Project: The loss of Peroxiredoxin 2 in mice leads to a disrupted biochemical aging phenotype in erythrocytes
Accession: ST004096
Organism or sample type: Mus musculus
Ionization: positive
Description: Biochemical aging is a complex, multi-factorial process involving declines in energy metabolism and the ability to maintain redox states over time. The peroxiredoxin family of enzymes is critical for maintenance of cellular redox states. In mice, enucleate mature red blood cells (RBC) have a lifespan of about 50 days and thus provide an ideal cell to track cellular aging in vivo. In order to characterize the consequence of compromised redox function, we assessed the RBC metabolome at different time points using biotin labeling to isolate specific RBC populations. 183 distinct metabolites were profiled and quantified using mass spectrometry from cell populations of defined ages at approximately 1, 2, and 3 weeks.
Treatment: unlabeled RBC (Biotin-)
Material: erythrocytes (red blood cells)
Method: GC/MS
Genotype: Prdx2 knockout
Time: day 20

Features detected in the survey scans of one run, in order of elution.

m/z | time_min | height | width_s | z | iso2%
129.0 | 6.16 | 1.1e5 | 2 | - | -
281.1 | 6.17 | 1.4e5 | 2 | - | -
200.7 | 6.17 | 9.2e4 | 1 | - | -
174.2 | 6.17 | 2.6e5 | 1 | - | -
290.2 | 6.19 | 9.5e4 | 1 | - | -
143.1 | 6.19 | 9.3e4 | 2 | - | -
220.4 | 6.19 | 6.7e4 | 2 | - | -
280.9 | 6.20 | 2.6e5 | 2 | - | -
222.2 | 6.20 | 2.5e5 | 1 | - | -
161.0 | 6.20 | 2.2e5 | 1 | - | -
56.1 | 6.20 | 2.0e5 | 2 | - | -
224.0 | 6.20 | 2.0e5 | 1 | - | -
112.2 | 6.20 | 1.5e5 | 1 | - | -
89.9 | 6.20 | 1.4e5 | 2 | - | -
286.9 | 6.20 | 1.3e5 | 1 | - | -
311.3 | 6.20 | 1.3e5 | 2 | - | -
318.1 | 6.20 | 1.2e5 | 1 | - | -
279.2 | 6.20 | 1.2e5 | 1 | - | -
289.2 | 6.20 | 9.9e4 | 2 | - | -
278.0 | 6.20 | 9.3e4 | 1 | - | -
88.1 | 6.20 | 8.6e4 | 1 | - | -
143.9 | 6.20 | 7.1e4 | 3 | - | -
257.0 | 6.20 | 6.8e4 | 1 | - | -
288.0 | 6.20 | 6.3e4 | 2 | - | -
130.4 | 6.20 | 3.2e5 | 1 | - | -
89.1 | 6.20 | 3.1e5 | 1 | - | -
65.1 | 6.20 | 3.0e5 | 2 | - | -
123.0 | 6.20 | 2.9e5 | 1 | 1 | 14
310.9 | 6.20 | 2.8e5 | 1 | - | -
104.0 | 6.20 | 2.7e5 | 1 | - | -
78.0 | 6.20 | 2.6e5 | 1 | - | -
292.4 | 6.20 | 2.6e5 | 2 | - | -
120.0 | 6.20 | 2.5e5 | 2 | - | -
79.1 | 6.20 | 2.4e5 | 1 | 1 | -
107.0 | 6.20 | 2.4e5 | 1 | - | -
118.2 | 6.20 | 2.4e5 | 1 | - | -
150.1 | 6.20 | 2.4e5 | 1 | - | -
291.7 | 6.20 | 2.3e5 | 1 | - | -
197.0 | 6.20 | 2.3e5 | 2 | 1 | -
204.4 | 6.20 | 2.2e5 | 2 | - | -
87.1 | 6.20 | 2.1e5 | 2 | - | -
255.1 | 6.20 | 2.0e5 | 2 | 1 | -
60.1 | 6.20 | 2.0e5 | 1 | - | -
165.9 | 6.20 | 1.9e5 | 1 | - | -
268.0 | 6.20 | 1.9e5 | 1 | - | -
280.0 | 6.20 | 1.9e5 | 1 | - | -
178.1 | 6.20 | 1.8e5 | 2 | - | -
203.1 | 6.20 | 1.6e5 | 2 | - | -
113.1 | 6.20 | 1.6e5 | 1 | - | -
102.2 | 6.20 | 1.6e5 | 2 | - | -
63.1 | 6.20 | 1.5e5 | 1 | - | -
106.1 | 6.20 | 1.4e5 | 1 | - | -
85.2 | 6.20 | 1.4e5 | 1 | - | -
151.9 | 6.20 | 1.3e5 | 2 | - | -
310.2 | 6.20 | 1.3e5 | 2 | - | -
101.2 | 6.20 | 1.2e5 | 2 | - | -
129.2 | 6.20 | 1.1e5 | 2 | - | -
66.0 | 6.20 | 9.9e4 | 2 | - | -
187.0 | 6.20 | 9.7e4 | 1 | - | -
164.1 | 6.20 | 9.5e4 | 1 | - | -
64.2 | 6.20 | 9.0e4 | 2 | - | -
51.2 | 6.20 | 9.0e4 | 2 | - | -
308.6 | 6.20 | 8.8e4 | 1 | - | -
309.3 | 6.20 | 8.8e4 | 2 | - | -
239.3 | 6.20 | 8.7e4 | 1 | - | -
153.1 | 6.20 | 8.3e4 | 1 | - | -
109.0 | 6.20 | 8.1e4 | 1 | - | -
83.5 | 6.20 | 8.0e4 | 2 | - | -
53.2 | 6.20 | 7.6e4 | 1 | - | -
68.0 | 6.20 | 7.4e4 | 2 | - | -
126.2 | 6.20 | 6.9e4 | 2 | - | -
305.1 | 6.20 | 6.9e4 | 2 | - | -
217.1 | 6.20 | 6.5e4 | 2 | - | -
157.3 | 6.20 | 6.2e4 | 2 | - | -
114.1 | 6.20 | 2.4e5 | 2 | - | -
204.0 | 6.20 | 2.3e5 | 2 | - | -
129.6 | 6.20 | 1.7e5 | 2 | - | -
188.1 | 6.20 | 1.7e5 | 2 | - | -
175.1 | 6.20 | 1.4e5 | 1 | - | -
290.9 | 6.20 | 1.1e5 | 2 | - | -
52.0 | 6.20 | 9.8e4 | 2 | - | -
160.4 | 6.20 | 9.0e4 | 2 | - | -
266.2 | 6.20 | 8.7e4 | 2 | - | -
86.1 | 6.20 | 8.0e4 | 2 | - | -
159.0 | 6.20 | 7.7e4 | 2 | - | -
142.5 | 6.20 | 6.7e4 | 2 | - | -
144.3 | 6.21 | 1.1e5 | 3 | - | -
218.1 | 6.21 | 1.0e5 | 1 | - | -
219.1 | 6.21 | 6.7e4 | 1 | - | -
158.2 | 6.21 | 2.9e5 | 1 | 1 | -
126.7 | 6.22 | 1.5e5 | 1 | - | -
96.1 | 6.22 | 6.5e4 | 1 | - | -
98.1 | 6.22 | 6.5e4 | 2 | - | -
69.1 | 6.22 | 3.0e5 | 2 | - | -
160.1 | 6.22 | 1.6e5 | 2 | - | -
128.2 | 6.23 | 1.6e5 | 2 | - | -
99.1 | 6.23 | 7.6e4 | 2 | - | -
126.2 | 6.23 | 6.5e4 | 2 | - | -
100.1 | 6.24 | 1.9e5 | 2 | - | -
143.4 | 6.24 | 7.3e4 | 2 | - | -
